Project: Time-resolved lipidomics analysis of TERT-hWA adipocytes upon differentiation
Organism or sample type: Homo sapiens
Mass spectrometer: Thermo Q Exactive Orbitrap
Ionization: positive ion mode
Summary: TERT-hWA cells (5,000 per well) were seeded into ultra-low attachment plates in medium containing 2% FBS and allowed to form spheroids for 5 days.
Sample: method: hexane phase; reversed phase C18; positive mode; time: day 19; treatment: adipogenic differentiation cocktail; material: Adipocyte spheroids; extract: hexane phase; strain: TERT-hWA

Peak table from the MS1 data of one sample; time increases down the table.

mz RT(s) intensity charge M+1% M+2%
271.1156 17 9.5e3 - - -
535.3364 22 1.1e4 - - -
537.1667 25 1.3e4 - - -
587.3677 25 1.2e4 - - -
328.1509 25 1.1e4 - - -
379.8433 28 1.0e4 - - -
659.5143 30 8.3e3 - - -
331.2231 38 1.2e4 - - -
654.3328 38 9.4e3 - - -
311.2562 38 8.1e3 - - -
252.1613 46 2.5e5 - - -
340.2134 46 2.0e5 - - -
416.2664 46 1.7e5 - - -
326.1503 46 1.7e5 - - -
383.2045 46 1.0e5 - - -
251.1649 46 7.6e4 - - -
457.2776 46 7.1e4 - - -
266.1600 49 2.3e5 - - -
460.3118 49 2.1e5 - - -
310.2051 49 2.1e5 - - -
386.2750 49 2.0e5 - - -
296.1703 49 1.5e5 - - -
257.2225 49 1.1e5 - - -
504.3378 49 1.0e5 - - -
325.1995 49 9.4e4 - - -
257.1362 49 9.1e4 - - -
272.9447 49 6.5e4 - - -
259.1520 49 5.9e4 - - -
276.1444 49 5.0e4 - - -
425.2154 49 4.6e4 - - -
266.1391 49 4.3e4 - - -
335.2213 49 4.1e4 - - -
340.9324 49 3.6e4 - - -
278.2330 52 2.9e5 - - -
306.2279 52 2.8e5 - - -
348.1422 52 2.5e5 - - -
252.1809 52 2.4e5 - - -
296.2072 52 2.4e5 - - -
309.2274 52 2.4e5 - - -
370.2441 52 2.3e5 - - -
